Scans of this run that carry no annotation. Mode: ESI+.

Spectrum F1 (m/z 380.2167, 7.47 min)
357.1914 ... 100, 339.1804 ... 81, 170.9999 ... 38, 195.0692 ... 25, 189.0059 ... 24, 359.1939 ... 23, 181.0578 ... 23, 185.0525 ... 22, 217.0368 ... 21, 174.9925 ... 20
293.1895 ... 18, 199.0273 ... 17, 337.1584 ... 16, 211.0283 ... 14, 213.0481 ... 13, 297.1341 ... 13, 184.0887 ... 13, 340.1892 ... 13, 229.0368 ... 12, 358.2194 ... 12
174.0179 ... 11, 205.0164 ... 11, 291.1995 ... 11, 341.1763 ... 11, 211.0662 ... 11, 247.0975 ... 11, 271.1063 ... 11, 243.0678 ... 10

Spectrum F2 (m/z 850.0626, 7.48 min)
808.0139 ... 100, 809.0007 ... 44, 285.1502 ... 29, 675.9835 ... 27, 712.5554 ... 26, 563.9868 ... 25, 235.8288 ... 22, 724.5654 ... 22, 848.5602 ... 22, 431.9416 ... 20
167.0415 ... 20, 549.4129 ... 19, 270.9405 ... 18, 703.4877 ... 18, 151.0086 ... 18, 361.9471 ... 18, 565.1802 ... 18, 671.5810 ... 18, 252.9715 ... 17, 439.1067 ... 17
540.2392 ... 17, 740.0169 ... 16, 636.0002 ... 16, 510.2343 ... 15, 693.9736 ... 15, 479.7130 ... 15, 477.2294 ... 14, 190.9068 ... 14

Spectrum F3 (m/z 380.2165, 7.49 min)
357.1933 ... 100, 339.1876 ... 76, 185.0121 ... 29, 189.0056 ... 29, 199.0258 ... 29, 359.1866 ... 22, 340.1828 ... 20, 213.0428 ... 16, 170.9989 ... 16, 358.2003 ... 16
337.1652 ... 15, 195.0674 ... 13, 191.0063 ... 11, 203.0177 ... 10, 355.2037 ... 10, 198.9970 ... 10, 227.0580 ... 10, 174.9896 ... 10, 181.0569 ... 9, 170.8183 ... 8
243.9125 ... 8, 229.0568 ... 8, 243.0709 ... 8, 201.0237 ... 8, 186.0082 ... 8, 208.0744 ... 8, 187.0093 ... 8, 141.0018 ... 7

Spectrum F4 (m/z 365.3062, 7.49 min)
365.3072 ... 100, 363.2492 ... 25, 265.1097 ... 23, 363.1839 ... 21, 240.0310 ... 20, 330.8151 ... 15, 265.1443 ... 14, 186.9860 ... 12, 218.0834 ... 9, 299.0617 ... 8
291.0116 ... 3

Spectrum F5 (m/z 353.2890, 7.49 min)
331.3036 ... 100, 353.2893 ... 65, 97.0853 ... 48, 332.3111 ... 46, 161.0383 ... 37, 115.9626 ... 36, 129.0687 ... 36, 351.3009 ... 36, 351.1898 ... 34, 331.8282 ... 29
295.2778 ... 29, 336.2851 ... 28, 103.0608 ... 26, 117.0753 ... 21, 184.0782 ... 21, 317.8598 ... 19, 252.0913 ... 18, 309.1340 ... 16, 335.1829 ... 14, 238.2056 ... 14
308.2245 ... 10, 328.8638 ... 8, 185.8837 ... 5

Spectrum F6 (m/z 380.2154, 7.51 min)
357.1966 ... 100, 339.1801 ... 75, 189.0074 ... 52, 341.1834 ... 46, 217.0424 ... 39, 185.0157 ... 34, 359.1931 ... 27, 157.9867 ... 26, 187.0026 ... 22, 261.2340 ... 22
215.0287 ... 22, 177.0228 ... 21, 337.1639 ... 20, 213.0414 ... 19, 223.0979 ... 19, 184.9885 ... 17, 380.2199 ... 16, 378.1936 ... 16, 291.2295 ... 16, 361.2018 ... 16
119.0492 ... 15, 200.0280 ... 15, 242.0723 ... 15, 294.1323 ... 15, 283.0533 ... 14, 192.1811 ... 14, 299.1315 ... 14, 358.1872 ... 14

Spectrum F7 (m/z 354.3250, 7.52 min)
354.3285 ... 100, 331.2990 ... 51, 313.2865 ... 42, 149.0864 ... 29, 335.9123 ... 28, 111.0588 ... 25, 189.0025 ... 23, 227.0613 ... 23, 307.3246 ... 21, 255.0853 ... 19
284.0589 ... 18, 339.1446 ... 18, 311.2837 ... 17, 216.1156 ... 16, 262.2505 ... 16, 75.0222 ... 16, 318.8019 ... 16, 331.1520 ... 8, 331.7124 ... 5

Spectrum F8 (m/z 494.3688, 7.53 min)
494.3692 ... 100, 322.3403 ... 95, 340.3495 ... 47, 184.0726 ... 29, 313.1219 ... 21, 147.1181 ... 21, 251.0660 ... 20, 214.1587 ... 20, 205.0580 ... 16, 476.3445 ... 16
429.1071 ... 14, 475.2974 ... 14, 422.7465 ... 12, 476.2681 ... 12, 191.1726 ... 12, 427.7260 ... 12, 478.3292 ... 11, 459.2290 ... 8, 475.5585 ... 7, 435.1877 ... 6
404.0564 ... 4, 492.4345 ... 3

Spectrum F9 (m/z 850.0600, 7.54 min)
808.0023 ... 100, 184.0749 ... 22, 372.1136 ... 17, 487.1676 ... 17, 225.1082 ... 12, 768.4634 ... 12, 341.3070 ... 12, 449.9595 ... 11, 822.0368 ... 11, 830.6093 ... 11
223.1038 ... 11, 148.0467 ... 10, 840.5015 ... 10, 227.9408 ... 10, 369.3452 ... 10, 596.6136 ... 9, 675.9609 ... 9, 303.8139 ... 9, 218.0528 ... 8, 589.7264 ... 8
846.5806 ... 8, 445.1057 ... 8, 514.0536 ... 8, 262.2408 ... 7, 646.2037 ... 7, 810.0202 ... 7, 808.9897 ... 7, 847.5842 ... 7

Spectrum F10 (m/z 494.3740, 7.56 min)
322.3482 ... 100, 431.2237 ... 65, 451.3288 ... 64, 340.3602 ... 51, 322.2398 ... 49, 472.8439 ... 49, 362.1714 ... 48, 436.1115 ... 48, 323.2173 ... 45, 473.6998 ... 40
331.7223 ... 36, 360.2162 ... 36, 492.7662 ... 35, 371.1536 ... 33, 427.7002 ... 25, 450.3890 ... 15, 445.2207 ... 14, 419.2235 ... 9

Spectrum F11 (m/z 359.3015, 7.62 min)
341.2969 ... 100, 147.1195 ... 87, 275.1991 ... 81, 121.1044 ... 63, 203.1768 ... 62, 233.1536 ... 54, 191.1900 ... 50, 207.1435 ... 49, 161.1353 ... 45, 211.1513 ... 45
105.0726 ... 40, 314.2424 ... 39, 261.1731 ... 38, 123.1179 ... 37, 269.2737 ... 36, 107.0949 ... 34, 221.1559 ... 34, 153.0876 ... 34, 173.1382 ... 34, 323.2717 ... 34
357.2607 ... 32, 177.1619 ... 32, 167.1177 ... 32, 85.1000 ... 30, 233.1857 ... 30, 244.2322 ... 30, 261.8904 ... 30, 91.0537 ... 30

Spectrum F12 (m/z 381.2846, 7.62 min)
381.2805 ... 100, 337.9174 ... 12, 184.0780 ... 11, 379.2083 ... 10, 321.1542 ... 10, 178.0217 ... 10, 228.1001 ... 9, 109.0294 ... 9, 361.2155 ... 8, 345.1296 ... 8
365.8138 ... 8, 169.9702 ... 7, 226.1247 ... 5, 321.7940 ... 4, 338.6511 ... 4, 357.6670 ... 4, 357.7038 ... 1

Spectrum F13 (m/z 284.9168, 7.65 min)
261.8902 ... 100, 85.1013 ... 92, 238.8788 ... 83, 264.9933 ... 79, 99.0487 ... 76, 243.8790 ... 64, 281.8936 ... 58, 259.8967 ... 55, 279.8929 ... 50, 223.2315 ... 48
283.2822 ... 46, 233.9031 ... 31, 235.8853 ... 13

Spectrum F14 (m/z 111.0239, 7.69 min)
100.0145 ... 100, 109.0156 ... 96

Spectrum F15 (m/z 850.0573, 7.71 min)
807.9993 ... 100, 850.0459 ... 64, 809.0180 ... 31, 184.0699 ... 22, 308.0983 ... 22, 770.4871 ... 17, 300.0747 ... 16, 830.5628 ... 16, 498.7061 ... 16, 217.1031 ... 15
186.9200 ... 15, 471.9692 ... 15, 635.9609 ... 15, 138.0598 ... 14, 336.3124 ... 14, 831.6251 ... 14, 302.9431 ... 14, 441.1687 ... 14, 563.9712 ... 14, 587.1157 ... 13
443.1729 ... 12, 250.2499 ... 10, 675.9920 ... 10, 247.9283 ... 10, 675.9516 ... 10, 543.9474 ... 9, 669.7365 ... 9, 315.2234 ... 9

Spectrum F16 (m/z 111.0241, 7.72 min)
108.5207 ... 100, 100.5128 ... 60, 91.5021 ... 31, 107.0203 ... 31, 99.5145 ... 31, 109.0146 ... 29, 109.5162 ... 28, 108.6829 ... 12, 81.5217 ... 10, 102.4639 ... 5

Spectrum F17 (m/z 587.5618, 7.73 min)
128.0149 ... 100, 417.2596 ... 65, 283.2784 ... 62, 261.0887 ... 47, 549.8585 ... 35, 284.8239 ... 31

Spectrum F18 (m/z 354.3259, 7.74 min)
331.3088 ... 100, 332.3068 ... 41, 117.0769 ... 25, 97.1021 ... 22, 333.8681 ... 21, 277.2155 ... 20, 213.1702 ... 20, 264.2612 ... 19, 335.8153 ... 18, 113.0808 ... 18
111.0627 ... 17, 177.1027 ... 17, 338.3464 ... 16, 186.0665 ... 15, 189.1136 ... 15, 311.9007 ... 15, 115.9604 ... 13, 189.0669 ... 12, 244.0859 ... 11, 281.1016 ... 11
351.8218 ... 11, 336.1896 ... 11, 313.2796 ... 10, 336.3770 ... 9, 340.2046 ... 9, 103.0613 ... 9, 265.7939 ... 6, 332.8474 ... 2

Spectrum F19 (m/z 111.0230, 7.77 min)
100.0150 ... 100, 97.0125 ... 84, 92.9490 ... 75, 97.9572 ... 62

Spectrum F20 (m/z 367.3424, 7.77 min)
147.1168 ... 100, 219.2102 ... 66, 149.1594 ... 53, 143.0850 ... 37, 347.1265 ... 37, 180.1874 ... 36, 201.1559 ... 36, 161.1379 ... 32, 260.2454 ... 31, 344.9437 ... 31
257.2288 ... 30, 177.1577 ... 29, 175.1466 ... 28, 167.9253 ... 26, 212.8507 ... 25, 148.1187 ... 24, 159.1095 ... 22, 301.2849 ... 22, 145.1017 ... 20, 215.8851 ... 19
213.1661 ... 16

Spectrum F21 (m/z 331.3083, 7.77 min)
331.3042 ... 100, 313.2860 ... 39, 329.2552 ... 28, 123.0491 ... 24, 329.1971 ... 23, 99.0630 ... 21, 284.8285 ... 20, 273.1231 ... 20, 308.9081 ... 19, 117.0732 ... 17
157.1064 ... 15, 253.2860 ... 8

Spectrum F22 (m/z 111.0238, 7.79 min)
100.0138 ... 100, 98.0100 ... 35, 101.0178 ... 30, 93.0016 ... 27, 97.0121 ... 27, 88.0086 ... 26

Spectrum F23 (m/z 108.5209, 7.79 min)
99.5125 ... 100, 98.0168 ... 38, 108.5231 ... 36, 75.4619 ... 5, 104.7207 ... 5

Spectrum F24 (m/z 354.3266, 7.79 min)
331.3111 ... 100, 332.3017 ... 29, 313.2787 ... 21, 311.0795 ... 20, 263.2555 ... 18, 115.9658 ... 17, 160.0383 ... 16, 211.2565 ... 16, 333.3035 ... 16, 113.0796 ... 15
296.2851 ... 15, 335.1859 ... 15, 312.1917 ... 14, 349.3193 ... 13, 274.1003 ... 12, 349.0086 ... 12, 351.8309 ... 9, 335.8204 ... 8, 338.2132 ... 7, 201.8616 ... 5

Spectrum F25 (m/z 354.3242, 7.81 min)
331.3012 ... 100, 313.2948 ... 41, 332.3107 ... 33, 181.1951 ... 15, 113.0794 ... 15, 330.8384 ... 15, 274.8009 ... 15, 349.3144 ... 15, 352.2150 ... 12, 120.0848 ... 12
351.9368 ... 11, 255.0831 ... 11, 262.2458 ... 10, 157.0924 ... 10, 328.8329 ... 10, 275.2533 ... 9, 315.2944 ... 9, 331.2458 ... 4, 336.9720 ... 3

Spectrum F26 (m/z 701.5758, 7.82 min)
184.0732 ... 100, 658.4522 ... 7, 544.2208 ... 7, 354.8641 ... 6, 349.1972 ... 6, 251.8754 ... 6, 575.1127 ... 6, 299.1466 ... 5, 389.1633 ... 5, 185.0692 ... 5
644.5457 ... 5, 699.6522 ... 5, 392.8925 ... 4, 603.5172 ... 4, 343.7550 ... 3, 177.9599 ... 3, 441.1626 ... 3, 685.6624 ... 3, 342.9699 ... 3, 638.1109 ... 2

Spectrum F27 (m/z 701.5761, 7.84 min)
184.0719 ... 100, 540.2244 ... 19, 181.0475 ... 16, 283.1352 ... 16, 434.2176 ... 15, 384.8786 ... 15, 185.0718 ... 13, 326.1358 ... 12, 415.3044 ... 12, 311.2904 ... 12
522.2140 ... 12, 289.2291 ... 12, 699.5603 ... 11, 550.5621 ... 11, 637.6003 ... 10, 699.2197 ... 10, 164.1480 ... 10, 537.1267 ... 10, 356.0573 ... 10, 586.5923 ... 9
418.8719 ... 9, 643.3367 ... 8, 641.9525 ... 7, 369.3308 ... 5, 440.6916 ... 3

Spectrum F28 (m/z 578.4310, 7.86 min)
184.0762 ... 100, 123.0403 ... 47, 265.3081 ... 39, 505.1445 ... 39, 139.0744 ... 36, 576.1435 ... 36, 532.6465 ... 36, 202.1028 ... 35, 516.8923 ... 32, 561.3925 ... 32
318.0841 ... 29, 366.1558 ... 29, 576.0960 ... 29, 537.6657 ... 29, 166.0702 ... 28, 475.1958 ... 27, 560.3881 ... 26, 388.7776 ... 20, 479.4104 ... 19, 409.2632 ... 18
519.2620 ... 18, 562.5057 ... 16, 232.9094 ... 15, 235.0961 ... 14, 139.9053 ... 8, 562.6683 ... 6

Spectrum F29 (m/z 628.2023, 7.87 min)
371.1037 ... 100, 355.0694 ... 62, 223.0630 ... 39, 372.1017 ... 26, 299.0657 ... 21, 445.1239 ... 20, 225.0647 ... 13, 285.0092 ... 11, 341.0153 ... 10, 300.0613 ... 10
357.0663 ... 9, 297.0916 ... 9, 447.1156 ... 9, 446.1210 ... 8, 356.0786 ... 7, 115.0921 ... 7, 283.0495 ... 7, 287.0055 ... 6, 373.0895 ... 6, 225.0378 ... 6
360.0255 ... 6, 429.0822 ... 6, 337.1180 ... 5, 519.0677 ... 5, 140.0638 ... 5, 262.1523 ... 5, 285.1610 ... 5, 358.0790 ... 5

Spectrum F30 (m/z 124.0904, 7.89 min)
111.0191 ... 100

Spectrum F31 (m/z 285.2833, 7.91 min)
285.2792 ... 100, 131.1044 ... 17, 279.8968 ... 8, 225.2210 ... 8, 104.0814 ... 7, 95.0828 ... 7, 101.0559 ... 7, 167.1391 ... 7, 145.1248 ... 6, 132.9939 ... 6
228.9022 ... 6, 172.0018 ... 6, 216.2047 ... 6, 195.1739 ... 6, 116.0785 ... 5, 113.0568 ... 4, 243.8804 ... 4, 267.9037 ... 4, 125.9695 ... 3, 215.1946 ... 2

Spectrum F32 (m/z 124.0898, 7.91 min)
124.0878 ... 100, 83.0615 ... 11

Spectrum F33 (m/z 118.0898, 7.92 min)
118.0851 ... 100, 118.1090 ... 18

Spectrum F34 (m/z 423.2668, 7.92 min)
359.2080 ... 100, 395.2451 ... 58, 189.0106 ... 53, 396.2307 ... 45, 172.9905 ... 42, 252.1090 ... 39, 378.2317 ... 35, 185.0144 ... 35, 195.0450 ... 35, 421.2935 ... 33
170.1539 ... 30, 281.2913 ... 30, 396.1440 ... 29, 175.0135 ... 29, 151.1497 ... 28, 228.0386 ... 28, 155.0383 ... 26, 266.0956 ... 25, 377.2190 ... 25, 378.3393 ... 24
421.2500 ... 24, 195.1020 ... 24, 342.1931 ... 24, 400.2426 ... 24, 158.9915 ... 23, 197.0863 ... 22, 205.0374 ... 22, 286.1201 ... 21

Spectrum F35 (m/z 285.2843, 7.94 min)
285.2813 ... 100, 85.1047 ... 7, 89.0634 ... 7, 103.0779 ... 7, 97.1054 ... 6, 135.1185 ... 4, 174.1519 ... 4, 173.1348 ... 4, 82.0751 ... 4, 139.1150 ... 4
131.1057 ... 4, 191.1456 ... 4, 95.0875 ... 4, 153.1330 ... 4, 267.2702 ... 4, 263.8856 ... 3, 238.8771 ... 3, 121.1026 ... 3, 140.0788 ... 3, 171.1456 ... 3
210.8775 ... 3, 167.1389 ... 3, 265.2448 ... 3, 110.0037 ... 3, 187.1274 ... 3, 117.0953 ... 3, 119.0859 ... 3, 278.9134 ... 3

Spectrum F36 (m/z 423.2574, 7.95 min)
377.2181 ... 100, 400.2369 ... 44, 175.0002 ... 34, 116.9759 ... 32, 402.2265 ... 32, 379.2202 ... 32, 359.2173 ... 29, 341.1981 ... 25, 397.2335 ... 23, 187.0317 ... 23
170.9901 ... 22, 177.0184 ... 22, 158.9973 ... 20, 159.9991 ... 20, 165.0228 ... 20, 202.0778 ... 20, 170.1541 ... 19, 195.0712 ... 19, 190.9940 ... 18, 395.2344 ... 18
360.2104 ... 18, 421.3011 ... 17, 265.3306 ... 17, 156.9811 ... 16, 200.9918 ... 16, 209.0792 ... 15, 169.0562 ... 14, 171.9884 ... 14

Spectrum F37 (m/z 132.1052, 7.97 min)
86.0987 ... 100, 111.0190 ... 36, 87.1034 ... 30, 86.1211 ... 29, 116.9722 ... 25

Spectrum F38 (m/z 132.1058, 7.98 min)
132.1031 ... 100, 86.0993 ... 50, 111.0268 ... 13, 118.9637 ... 8, 121.0949 ... 5, 112.0240 ... 3, 109.0210 ... 3

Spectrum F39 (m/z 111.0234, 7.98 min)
100.0109 ... 100, 106.0145 ... 86, 98.0111 ... 67, 109.0302 ... 54

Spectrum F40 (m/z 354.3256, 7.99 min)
331.3054 ... 100, 313.2906 ... 29, 309.1158 ... 24, 278.1568 ... 23, 332.3020 ... 22, 117.0759 ... 21, 279.1405 ... 18, 129.0687 ... 18, 194.0805 ... 17, 113.0746 ... 17
154.0991 ... 16, 332.3277 ... 16, 176.0524 ... 15, 245.2383 ... 14, 349.3113 ... 14, 179.0661 ... 13, 339.1275 ... 13, 132.0934 ... 12, 184.8912 ... 11, 333.8296 ... 10
296.0775 ... 10, 133.9716 ... 10, 261.0640 ... 9, 351.8448 ... 7, 135.0823 ... 6

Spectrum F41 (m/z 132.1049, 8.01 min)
132.1019 ... 100, 86.0968 ... 36, 97.0123 ... 19, 109.8966 ... 5

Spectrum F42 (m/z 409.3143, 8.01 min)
409.3099 ... 100, 263.1759 ... 15, 237.1094 ... 12, 184.0700 ... 12, 265.1210 ... 12, 366.9512 ... 11, 97.0663 ... 11, 382.1020 ... 10, 367.1894 ... 8, 389.8375 ... 7
407.2486 ... 6, 325.8651 ... 4, 326.0403 ... 2

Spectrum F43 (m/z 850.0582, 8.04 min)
807.9924 ... 100, 184.0750 ... 56, 809.0054 ... 31, 718.4923 ... 21, 643.6024 ... 20, 216.0076 ... 19, 832.6015 ... 17, 465.0374 ... 16, 273.9319 ... 15, 588.5443 ... 14
209.1770 ... 14, 390.9808 ... 14, 153.9412 ... 14, 583.9926 ... 14, 842.6803 ... 14, 451.9060 ... 13, 468.2362 ... 13, 305.9743 ... 13, 683.9930 ... 13, 310.9941 ... 13
403.9635 ... 12, 431.0916 ... 11, 317.9401 ... 11, 232.9697 ... 11, 256.9758 ... 11, 432.1663 ... 11, 372.1260 ... 11, 830.5500 ... 11

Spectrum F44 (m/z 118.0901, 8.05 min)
118.0868 ... 100, 118.1269 ... 18

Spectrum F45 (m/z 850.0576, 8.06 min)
807.9993 ... 100, 808.0657 ... 31, 850.0642 ... 27, 204.0993 ... 26, 155.0087 ... 22, 184.0701 ... 22, 675.9967 ... 22, 481.2696 ... 20, 668.2982 ... 20, 809.0068 ... 19
267.0080 ... 18, 621.5975 ... 16, 790.0803 ... 16, 768.8661 ... 16, 807.9247 ... 15, 405.2176 ... 14, 451.9529 ... 14, 382.7534 ... 14, 317.9390 ... 14, 475.4309 ... 13
519.6734 ... 12, 413.2774 ... 12, 787.4799 ... 11, 456.1243 ... 11, 637.0066 ... 10, 782.6666 ... 10, 666.5754 ... 9, 704.8197 ... 9

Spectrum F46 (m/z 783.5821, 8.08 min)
393.2982 ... 100, 413.2710 ... 79, 394.3001 ... 27, 184.0716 ... 23, 226.1416 ... 13, 415.3020 ... 12, 526.2846 ... 11, 311.1538 ... 11, 482.2844 ... 11, 394.2546 ... 10
414.2733 ... 10, 386.9005 ... 10, 743.9304 ... 10, 719.0755 ... 9, 469.8686 ... 9, 562.6273 ... 9, 649.4648 ... 9, 369.3576 ... 8, 199.0223 ... 8, 363.3792 ... 8
272.9880 ... 8, 303.2321 ... 7, 653.9979 ... 7, 781.1230 ... 7, 383.3370 ... 7, 393.2340 ... 7, 391.1726 ... 7, 747.5605 ... 6

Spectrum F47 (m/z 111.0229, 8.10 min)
100.0104 ... 100

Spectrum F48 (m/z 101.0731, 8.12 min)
101.0719 ... 100, 85.0340 ... 24

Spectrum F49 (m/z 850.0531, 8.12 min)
808.0019 ... 100, 850.0449 ... 40, 184.0727 ... 26, 284.8196 ... 15, 270.9841 ... 14, 477.2000 ... 14, 337.1222 ... 13, 202.9275 ... 13, 730.7585 ... 13, 167.0688 ... 12
471.9626 ... 12, 393.2157 ... 12, 227.1249 ... 11, 442.3581 ... 11, 286.8142 ... 11, 693.9877 ... 10, 555.3240 ... 10, 227.0039 ... 9, 808.0710 ... 9, 452.9313 ... 9
748.9944 ... 8, 319.0852 ... 8, 676.0242 ... 8, 809.0427 ... 8, 248.9156 ... 7, 723.4718 ... 7, 190.8987 ... 7, 480.2957 ... 7

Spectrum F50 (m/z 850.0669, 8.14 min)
808.0012 ... 100, 264.1988 ... 34, 808.9797 ... 32, 95.0860 ... 30, 234.1302 ... 26, 655.9991 ... 23, 359.9485 ... 23, 808.0892 ... 22, 677.9604 ... 22, 319.9396 ... 21
385.2310 ... 21, 675.9739 ... 19, 546.0518 ... 19, 278.9176 ... 19, 584.8807 ... 19, 417.3690 ... 18, 248.0616 ... 17, 846.5958 ... 17, 832.5714 ... 17, 624.1565 ... 16
810.0311 ... 16, 789.5744 ... 15, 837.2947 ... 15, 848.4794 ... 14, 389.9382 ... 14, 755.7434 ... 14, 394.0939 ... 14, 417.7590 ... 14

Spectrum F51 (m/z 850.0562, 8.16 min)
807.9999 ... 100, 850.0451 ... 45, 319.9333 ... 28, 675.9890 ... 26, 238.9738 ... 24, 289.9209 ... 23, 259.9243 ... 23, 846.6684 ... 20, 809.0118 ... 20, 413.2524 ... 19
347.9171 ... 19, 587.5617 ... 18, 404.1775 ... 17, 368.9735 ... 16, 684.5826 ... 16, 246.9183 ... 16, 490.1065 ... 16, 809.9836 ... 15, 796.6416 ... 14, 371.1080 ... 14
431.0081 ... 14, 513.3889 ... 14, 200.9554 ... 13, 846.5993 ... 13, 463.9379 ... 13, 471.2487 ... 12, 809.8607 ... 12, 679.5721 ... 11

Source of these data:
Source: Homo sapiens
MS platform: maXis
Preparation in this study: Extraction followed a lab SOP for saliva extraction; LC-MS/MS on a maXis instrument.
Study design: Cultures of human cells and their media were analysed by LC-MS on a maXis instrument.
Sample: method: maXis; material: cell culture
Data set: Human cell cultures
